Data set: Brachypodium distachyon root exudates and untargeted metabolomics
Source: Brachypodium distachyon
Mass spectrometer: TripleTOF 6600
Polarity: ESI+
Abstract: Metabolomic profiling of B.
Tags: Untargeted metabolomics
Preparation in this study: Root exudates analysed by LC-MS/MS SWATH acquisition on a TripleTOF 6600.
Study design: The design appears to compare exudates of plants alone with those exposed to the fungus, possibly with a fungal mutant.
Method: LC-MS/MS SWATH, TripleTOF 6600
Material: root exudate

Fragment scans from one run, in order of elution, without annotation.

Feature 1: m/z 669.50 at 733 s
intense (> 25 %) | 196.0616 / 186.1207 / 234.0153 / 517.2527 / 413.0859 / 214.1176 / 218.0399 / 395.1863
moderate (5–25 %) | 213.1202 / 166.0841 / 429.0637 / 367.1541 / 173.1259 / 120.0794 / 223.1046 / 86.0959 / 136.0720 / 72.0804 / 349.1447 / 499.2424 / 391.1168 / 283.0966 / 518.2545 / 301.1100 / 400.1753 / 169.0944 / 355.1559 / 331.1141 / 465.2001 / 187.1173 / 152.0523 / 141.1005 / 445.0318 / 235.1401 / 382.1797 / 249.1430

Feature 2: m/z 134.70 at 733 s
intense (> 25 %) | 58.9878 / 62.9894 / 82.9903 / 74.9770 / 50.9721 / 81.9895
moderate (5–25 %) | 72.9361 / 101.9951 / 84.9583 / 57.9336 / 75.9795 / 73.9740 / 102.9679 / 85.9604 / 78.0116 / 55.9337 / 100.9892 / 104.9653 / 86.9549 / 62.0183 / 87.9736 / 64.9848 / 61.0099 / 116.9092 / 56.9639 / 130.0618 / 90.0048 / 103.9932 / 86.9704 / 102.9975 / 103.9683
faint (≤ 5 %) | 63.9938 / 94.0260 / 70.9568 / 91.0037

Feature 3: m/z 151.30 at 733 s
intense (> 25 %) | 72.9369 / 57.9342 / 102.9281
moderate (5–25 %) | 87.9051 / 59.9297 / 55.9334 / 102.9859 / 62.9887 / 61.0096 / 116.9081 / 71.9290 / 117.9148 / 69.0720 / 124.0076 / 61.9266 / 74.9355 / 132.9392 / 137.9415 / 119.9146 / 79.0209 / 135.0295 / 135.9244 / 100.9122 / 110.0251 / 120.9244
faint (≤ 5 %) | 135.9442 / 134.9749 / 130.9515 / 56.9637 / 56.0485 / 116.9660 / 70.9402 / 56.9412 / 62.0173 / 122.9166

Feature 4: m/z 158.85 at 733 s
intense (> 25 %) | 79.0206 / 63.9974
moderate (5–25 %) | 61.0107 / 124.0056 / 56.9646 / 58.0646 / 62.9893 / 116.9660 / 55.0536 / 102.9288 / 58.9873 / 62.0161 / 57.9346 / 69.0696 / 119.9171 / 108.0170
faint (≤ 5 %) | 100.9897 / 81.0152

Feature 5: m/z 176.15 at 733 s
intense (> 25 %) | 101.0013 / 152.0376 / 130.0632 / 132.0785 / 134.9520 / 79.0205
moderate (5–25 %) | 168.0076 / 117.0550 / 101.9965 / 102.9294 / 56.9417 / 72.9355 / 55.9338 / 57.9344 / 101.9206 / 96.0810 / 105.0696 / 69.0675 / 103.0536 / 120.9246 / 132.9382 / 70.0650 / 55.0539 / 77.0380 / 119.9164 / 115.0533 / 91.0517 / 124.0036 / 136.0566 / 117.0191 / 156.0389 / 58.9860 / 131.0667
faint (≤ 5 %) | 150.0199 / 85.9661 / 61.0099

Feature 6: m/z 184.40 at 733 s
intense (> 25 %) | 174.0054 / 118.0644 / 79.0203
moderate (5–25 %) | 130.9507 / 100.9899 / 118.9995 / 91.0535 / 108.0277 / 168.0077 / 101.9971 / 146.0570 / 175.0044 / 115.0530 / 57.9342 / 102.9681 / 96.0781 / 102.9128 / 143.0717 / 136.0613 / 84.9576 / 179.0029 / 63.9987 / 69.0686 / 117.0211 / 55.0550 / 56.0499 / 117.0577 / 102.9937 / 114.0906 / 62.9919 / 139.9977 / 61.0108 / 104.9297 / 135.9474 / 70.0633 / 123.0421

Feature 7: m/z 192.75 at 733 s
intense (> 25 %) | 100.0749 / 114.0904
moderate (5–25 %) | 70.0647 / 152.0354 / 56.0495 / 189.9830 / 118.0635 / 118.9232 / 108.0106 / 72.9367 / 176.0027 / 61.0102 / 87.0680 / 79.0211 / 174.0040 / 119.9165
faint (≤ 5 %) | 86.0594 / 115.0506 / 175.0026 / 57.0564

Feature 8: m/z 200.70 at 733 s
intense (> 25 %) | 197.0632 / 100.0751 / 135.9470 / 198.0576 / 146.0569 / 57.9337 / 101.0779 / 120.9232 / 136.0583 / 119.9159 / 137.9429 / 118.0634 / 115.0921 / 163.9530 / 114.0880
moderate (5–25 %) | 70.0645 / 79.0208 / 56.0477 / 59.9286 / 165.9483 / 174.0035 / 144.0782 / 72.9357 / 122.9181 / 100.9894 / 168.0097 / 61.0106 / 102.9132 / 150.9491 / 115.0534 / 130.0638 / 121.9113 / 134.9547 / 101.9931 / 71.0697 / 117.0573

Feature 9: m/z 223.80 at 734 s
intense (> 25 %) | 103.0052 / 114.0902 / 146.9936 / 120.0795
moderate (5–25 %) | 142.9905 / 174.0057 / 79.0197 / 205.9557 / 104.0056 / 130.9608 / 105.0007 / 196.0606 / 218.0303 / 128.9429 / 96.0788 / 147.9952 / 116.0687 / 61.0096 / 127.9661 / 100.9888 / 148.9903 / 136.0569 / 70.0644 / 174.9483 / 130.0631 / 103.0524 / 86.0958 / 100.0739 / 62.0168
faint (≤ 5 %) | 158.0582 / 69.0693 / 87.9824 / 177.9918 / 132.0432 / 134.9548 / 219.0329

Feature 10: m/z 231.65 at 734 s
intense (> 25 %) | 147.0427 / 119.0481 / 116.0694
moderate (5–25 %) | 70.0648 / 91.0536 / 86.0961 / 72.0800 / 132.0794
faint (≤ 5 %) | 218.1143

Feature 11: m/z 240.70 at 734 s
intense (> 25 %) | 147.0428 / 132.0793 / 119.0479
moderate (5–25 %) | 163.9846 / 91.0536 / 148.9608 / 130.0633 / 148.0464 / 196.0617 / 120.0794
faint (≤ 5 %) | 218.0298 / 72.0808 / 133.0815 / 105.0681

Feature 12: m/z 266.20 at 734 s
intense (> 25 %) | 196.0608 / 218.0301 / 133.9465 / 117.0202 / 134.9393 / 180.9807 / 101.9484 / 118.9230 / 234.0056 / 261.1265 / 114.0900
moderate (5–25 %) | 179.9599 / 100.0743 / 79.0202 / 136.9534 / 182.0641 / 195.9453 / 101.9969 / 165.9563 / 136.9352 / 196.9751 / 251.9770 / 249.9800 / 174.0051 / 152.0359 / 132.0791 / 61.0103 / 136.0589 / 144.0794 / 120.0793 / 72.0795 / 146.0585 / 181.9522 / 219.0286 / 182.9772 / 104.9287

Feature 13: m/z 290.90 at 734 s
intense (> 25 %) | 218.0359 / 196.0610 / 203.9849 / 205.9834 / 120.0798 / 86.0953 / 199.0534 / 133.9467 / 136.9649
moderate (5–25 %) | 136.9191 / 159.0896 / 118.9211 / 168.9148 / 216.0523 / 114.0901 / 169.0136 / 132.0789 / 151.9423 / 96.0791 / 100.0743 / 213.0043 / 144.0792 / 138.9634 / 70.0651 / 219.0350 / 167.9939 / 170.9128 / 135.9455 / 249.9779 / 174.9484 / 128.0688 / 207.9801 / 134.9416 / 130.0625 / 148.9679 / 156.1350

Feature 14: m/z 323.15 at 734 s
intense (> 25 %) | 196.0612 / 120.0792 / 166.0839
moderate (5–25 %) | 218.0316 / 86.0957 / 163.9830 / 250.0479 / 203.9844 / 234.0074 / 179.9612 / 251.9809 / 223.1047 / 114.0891 / 152.9431 / 214.0708 / 70.0647 / 116.0689 / 216.0513 / 172.0347 / 249.9805 / 197.0631 / 100.0739 / 173.0896 / 170.9141 / 60.0441 / 117.0642 / 132.1000 / 177.0996 / 205.9822 / 172.9112 / 198.0568 / 136.0614 / 169.0143 / 252.0459 / 202.9648 / 199.1777

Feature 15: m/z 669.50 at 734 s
intense (> 25 %) | 196.0618 / 234.0153 / 186.1203 / 517.2526 / 413.0856 / 218.0391 / 86.0957 / 166.0840
moderate (5–25 %) | 367.1538 / 214.1183 / 120.0795 / 223.1047 / 213.1201 / 429.0634 / 395.1842 / 349.1458 / 199.1777 / 391.1147 / 331.1136 / 224.0765 / 136.0713 / 499.2431 / 301.1067 / 283.0977 / 400.1764 / 72.0804 / 310.1349 / 414.0864 / 152.0502 / 415.0813 / 445.0303 / 249.1419 / 518.2540 / 285.1159 / 355.1554 / 173.1251

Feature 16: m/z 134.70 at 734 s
intense (> 25 %) | 58.9877 / 62.9894 / 82.9901 / 50.9718 / 74.9765
moderate (5–25 %) | 81.9892 / 72.9367 / 84.9572 / 73.9741 / 85.9622 / 75.9787 / 57.9336 / 101.9965 / 61.0101 / 102.9674 / 78.0128 / 55.9336 / 86.9554 / 102.9974 / 62.0177 / 56.9649
faint (≤ 5 %) | 100.9882 / 103.9696 / 103.9956 / 64.9850 / 116.9060 / 104.9665 / 86.9699 / 83.9906

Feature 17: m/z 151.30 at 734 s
intense (> 25 %) | 72.9362 / 57.9340
moderate (5–25 %) | 55.9330 / 102.9286 / 87.9053 / 59.9293 / 62.9890 / 61.0099 / 74.9347 / 116.9060 / 120.9239 / 102.9859 / 117.9129 / 71.9284 / 135.0285 / 62.0179 / 137.9418 / 84.0425 / 61.9256 / 79.0210 / 108.0178
faint (≤ 5 %) | 122.9187 / 100.9912 / 110.0334 / 105.9118 / 120.9963 / 119.9150 / 100.9118 / 132.9383 / 135.9243 / 56.9633 / 139.9379

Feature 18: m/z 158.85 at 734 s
intense (> 25 %) | 79.0206 / 63.9974
moderate (5–25 %) | 61.0098 / 124.0039 / 56.9645 / 102.9293 / 116.9659 / 119.9165 / 58.0650 / 62.9897 / 57.9346 / 62.0179 / 58.9866 / 55.0546 / 96.0784 / 120.9245 / 69.0694
faint (≤ 5 %) | 115.0533 / 130.0627 / 81.0161 / 100.9881 / 144.0771

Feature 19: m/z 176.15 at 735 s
intense (> 25 %) | 101.0024 / 152.0360 / 134.9533 / 130.0640 / 132.0780 / 79.0198
moderate (5–25 %) | 168.0079 / 72.9359 / 117.0545 / 102.9289 / 101.9959 / 56.9417 / 119.9161 / 136.0572 / 101.9217 / 69.0709 / 124.0043 / 55.9334 / 61.0086 / 132.9368 / 57.9338 / 135.9472 / 55.0541 / 105.0688 / 117.0197 / 96.0793 / 70.0648 / 91.0537 / 120.9227 / 158.0529
faint (≤ 5 %) | 120.0767 / 63.9957 / 150.0220 / 77.0369 / 131.0659 / 103.0525

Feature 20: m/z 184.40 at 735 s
intense (> 25 %) | 118.0636 / 174.0042 / 146.0572 / 115.0525 / 143.0695 / 91.0527
moderate (5–25 %) | 117.0541 / 130.9534 / 142.0657 / 144.0783 / 79.0201 / 100.9896 / 118.9992 / 108.0274 / 168.0067 / 61.0106 / 84.9581 / 101.9976 / 102.9679 / 178.9991 / 175.0058
faint (≤ 5 %) | 96.0806 / 170.0551 / 104.9280 / 116.0604 / 57.9328 / 103.9383 / 136.0576

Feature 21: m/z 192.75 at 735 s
intense (> 25 %) | 100.0748 / 114.0906 / 118.0639
moderate (5–25 %) | 115.0527 / 70.0646 / 146.0574 / 152.0355 / 143.0702 / 117.0559 / 56.0495 / 189.9809 / 91.0521 / 118.9220 / 144.0782 / 142.0631 / 108.0104 / 87.0672 / 72.9364 / 79.0210 / 86.0603 / 100.9127 / 174.0038
faint (≤ 5 %) | 119.0669 / 176.0006 / 119.9164 / 61.0099

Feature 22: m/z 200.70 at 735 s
intense (> 25 %) | 146.0573 / 118.0632 / 100.0738 / 197.0631 / 198.0595 / 135.9464
moderate (5–25 %) | 57.9344 / 188.0660 / 101.0772 / 144.0774 / 115.0513 / 120.9220 / 136.0590 / 143.0706 / 117.0557 / 137.9413 / 114.0913 / 79.0204 / 132.0796 / 142.0626 / 130.0632 / 163.9516 / 159.0930 / 119.9148 / 70.0628 / 170.0602 / 100.9903 / 165.9477 / 59.9300 / 72.9355 / 122.9178 / 96.0794 / 56.0484 / 91.0526 / 121.9102 / 87.0633

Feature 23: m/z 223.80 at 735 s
intense (> 25 %) | 103.0048 / 114.0901 / 146.9942 / 120.0792
moderate (5–25 %) | 218.0285 / 142.9894 / 205.9545 / 130.0616 / 79.0198 / 128.9426 / 105.0021 / 136.0582 / 104.0068 / 174.0025 / 130.9591 / 86.0949 / 132.0439 / 127.9680 / 196.0576 / 158.0567 / 116.0686 / 61.0100 / 96.0796 / 148.9911 / 100.9883 / 147.9950 / 128.0481 / 70.0647 / 178.0705 / 62.0175 / 100.0755 / 87.9802
faint (≤ 5 %) | 220.0295 / 134.9554 / 103.0528 / 118.9237

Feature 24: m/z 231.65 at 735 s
intense (> 25 %) | 147.0430 / 116.0696 / 119.0476 / 70.0646 / 86.0960
moderate (5–25 %) | 91.0531 / 72.0809 / 132.0783 / 152.9445 / 114.0897
faint (≤ 5 %) | 218.1131 / 152.0351

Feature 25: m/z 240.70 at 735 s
intense (> 25 %) | 147.0426 / 132.0793 / 119.0479 / 163.9845 / 148.9608
moderate (5–25 %) | 196.0614 / 91.0533 / 130.0633 / 148.0453 / 120.0791 / 218.0289 / 105.0690 / 164.9834 / 117.0548 / 165.9817
faint (≤ 5 %) | 133.0815 / 149.9604

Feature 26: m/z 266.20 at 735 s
intense (> 25 %) | 196.0621 / 218.0310 / 134.9393 / 133.9473 / 234.0076 / 117.0200 / 118.9225 / 101.9487 / 180.9802
moderate (5–25 %) | 114.0903 / 100.0745 / 136.9521 / 182.0630 / 79.0198 / 195.9441 / 136.0579 / 179.9608 / 261.1270 / 136.9361 / 249.9776 / 251.9820 / 174.0063 / 132.0774 / 101.9963 / 72.0798 / 165.9576 / 138.9497 / 104.9293 / 144.0774 / 196.9710 / 138.0752 / 182.9784 / 152.0378 / 146.0568 / 220.0320 / 120.0783

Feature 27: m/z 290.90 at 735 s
intense (> 25 %) | 218.0347 / 196.0620 / 203.9843 / 188.0680 / 205.9846 / 146.0580 / 86.0958 / 120.0797 / 199.0533 / 136.9199 / 169.0140 / 159.0908 / 168.9146 / 133.9464 / 114.0896 / 136.9646 / 144.0793 / 216.0525 / 96.0799 / 213.0045
moderate (5–25 %) | 132.0792 / 118.9218 / 151.9417 / 170.0171 / 134.9444 / 170.9125 / 118.0636 / 148.9652 / 207.9794 / 70.0645 / 100.0740 / 249.9804 / 135.9453 / 219.0326 / 174.9489 / 138.9628

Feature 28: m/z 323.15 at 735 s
intense (> 25 %) | 120.0798 / 196.0620 / 166.0846
moderate (5–25 %) | 218.0318 / 223.1050 / 86.0960 / 234.0076 / 203.9852 / 177.1007 / 60.0443 / 250.0470 / 114.0902 / 179.9610 / 163.9840 / 251.9801 / 152.9429 / 117.0640 / 214.0718 / 172.0349 / 116.0696 / 70.0648 / 170.9137 / 100.0745 / 249.9794 / 121.0822 / 205.9813 / 145.0587 / 197.0632 / 216.0543 / 173.0897 / 187.1055 / 132.0997 / 136.9653 / 169.0129 / 167.0866 / 199.1782

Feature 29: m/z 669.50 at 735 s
intense (> 25 %) | 196.0622 / 234.0157 / 86.0962 / 413.0863 / 166.0846 / 199.1781 / 218.0398
moderate (5–25 %) | 120.0796 / 367.1559 / 223.1054 / 186.1206 / 517.2527 / 349.1456 / 213.1207 / 429.0630 / 310.1356 / 227.1730 / 391.1152 / 331.1154 / 214.1207 / 562.2104 / 395.1850 / 116.0694 / 414.0872 / 415.0839 / 152.0510 / 188.0675 / 224.0773 / 404.1861 / 400.1666 / 301.1056 / 447.0327 / 422.1957 / 445.0320 / 197.0652 / 285.1154

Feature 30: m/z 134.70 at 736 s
intense (> 25 %) | 58.9878 / 62.9896 / 82.9912 / 74.9766 / 50.9716
moderate (5–25 %) | 81.9897 / 72.9365 / 102.9686 / 75.9799 / 86.9557 / 101.9960 / 84.9583 / 85.9619 / 55.9345 / 78.0124 / 61.0101 / 57.9342 / 73.9739 / 91.0037 / 103.9944 / 64.9847 / 104.9662 / 102.9942 / 100.9886 / 56.9646 / 103.9691 / 62.0173 / 130.0628 / 83.9905
faint (≤ 5 %) | 94.0278 / 117.0561 / 116.9074 / 88.9741

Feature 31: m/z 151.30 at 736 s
intense (> 25 %) | 72.9364 / 57.9341
moderate (5–25 %) | 102.9274 / 55.9342 / 59.9295 / 87.9055 / 62.9896 / 102.9863 / 61.0103 / 74.9331 / 117.9145 / 135.0256 / 132.9384 / 124.0039 / 135.9437 / 100.9130 / 139.9408 / 116.9057 / 61.9278 / 62.0171 / 79.0189 / 135.9255 / 71.9267 / 108.0242
faint (≤ 5 %) | 120.9238 / 56.9630 / 137.9402 / 130.9464 / 122.9156 / 116.9670

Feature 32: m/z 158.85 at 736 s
intense (> 25 %) | 79.0207 / 63.9975 / 130.0635
moderate (5–25 %) | 61.0100 / 124.0063 / 115.0533 / 144.0784 / 117.0558 / 56.9639 / 116.9661 / 62.9896 / 55.0538 / 62.0179 / 102.9278 / 58.9873 / 69.0695 / 119.9168 / 57.9347 / 58.0641 / 81.9598 / 143.0694
faint (≤ 5 %) | 81.0155 / 100.9903 / 132.0781

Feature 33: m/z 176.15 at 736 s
intense (> 25 %) | 101.0020 / 152.0355 / 134.9544 / 130.0629 / 79.0206
moderate (5–25 %) | 156.0386 / 168.0080 / 56.9428 / 72.9364 / 128.0470 / 102.9268 / 101.9209 / 101.9960 / 69.0675 / 55.9332 / 70.0634 / 136.0582 / 132.0757 / 120.0787 / 77.0368 / 124.0035 / 103.0536 / 117.0540 / 57.9341 / 105.0675 / 58.9882 / 119.9177 / 135.9450 / 96.0798 / 61.0098 / 118.9201 / 132.9379
faint (≤ 5 %) | 134.0414 / 117.0179 / 91.0517 / 158.0553

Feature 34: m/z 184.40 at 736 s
intense (> 25 %) | 118.0635 / 115.0533 / 146.0583 / 143.0715 / 91.0531
moderate (5–25 %) | 117.0565 / 174.0044 / 144.0776 / 142.0631 / 170.0566 / 116.0580 / 127.0510 / 79.0205
faint (≤ 5 %) | 118.9995

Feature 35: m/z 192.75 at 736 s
intense (> 25 %) | 118.0637 / 100.0746 / 115.0530 / 143.0708 / 146.0585 / 114.0901 / 117.0563
moderate (5–25 %) | 91.0534 / 144.0783 / 142.0631 / 70.0647 / 119.0662 / 116.0573 / 152.0358 / 170.0586 / 189.9813 / 118.9214 / 56.0485
faint (≤ 5 %) | 108.0098 / 127.0513 / 147.0607

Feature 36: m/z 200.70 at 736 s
intense (> 25 %) | 146.0585 / 118.0635 / 188.0683 / 115.0521
moderate (5–25 %) | 144.0785 / 143.0704 / 117.0567 / 132.0786 / 130.0629 / 197.0652 / 100.0748 / 142.0614 / 135.9466 / 170.0572 / 159.0890 / 91.0526 / 198.0585 / 120.9241 / 57.9340 / 101.0765 / 119.9180
faint (≤ 5 %) | 136.0585 / 163.9521 / 114.0902

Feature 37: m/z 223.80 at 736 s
intense (> 25 %) | 103.0051 / 114.0895 / 146.9937 / 130.0618 / 120.0780 / 158.0560
moderate (5–25 %) | 132.0410 / 128.0466 / 79.0208 / 142.9888 / 146.0575 / 174.0042 / 105.0015 / 130.9572 / 104.0052 / 218.0325 / 205.9534 / 127.9646 / 86.0940 / 196.0591 / 96.0786 / 128.9441 / 136.0603 / 157.0717 / 103.0509 / 148.9890 / 100.9873 / 87.9804 / 175.0831 / 174.9472 / 147.9939 / 100.0732 / 178.0666
faint (≤ 5 %) | 207.9549 / 131.0660 / 69.0704

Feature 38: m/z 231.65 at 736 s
intense (> 25 %) | 116.0687 / 147.0422 / 70.0643 / 86.0954 / 119.0477
moderate (5–25 %) | 72.0804 / 152.9438 / 152.0372 / 132.0776 / 74.9296 / 114.0904 / 91.0531 / 189.9837 / 150.9480 / 117.0700 / 115.0924
faint (≤ 5 %) | 55.0534 / 132.9394 / 182.0704

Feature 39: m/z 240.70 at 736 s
intense (> 25 %) | 147.0415 / 163.9838 / 148.9606 / 132.0786 / 196.0613 / 119.0475 / 130.0637 / 218.0308
moderate (5–25 %) | 146.0580 / 120.0788 / 91.0539 / 150.9563 / 148.0434 / 165.9802 / 84.9585 / 164.9854 / 149.9611 / 114.0890 / 85.9705 / 117.0558 / 174.9485 / 162.9715 / 174.0032 / 130.9582 / 105.0673 / 168.9123 / 128.0448 / 100.0739 / 133.0827
faint (≤ 5 %) | 144.0786 / 72.0793 / 168.0037 / 118.0615 / 153.8917

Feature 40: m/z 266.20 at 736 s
intense (> 25 %) | 196.0626 / 133.9456 / 134.9398 / 218.0304 / 117.0194 / 234.0075 / 101.9489 / 180.9803 / 118.9228
moderate (5–25 %) | 79.0202 / 100.0746 / 136.9523 / 179.9600 / 114.0895 / 182.0636 / 136.0590 / 195.9467 / 138.0740 / 136.9341 / 152.0367 / 100.9136 / 174.0050 / 196.9750 / 126.1256 / 104.9292 / 249.9773 / 138.9497 / 72.0796 / 132.0808 / 61.0104 / 101.9945 / 103.0045 / 135.9459 / 144.0777 / 165.9553 / 146.0581
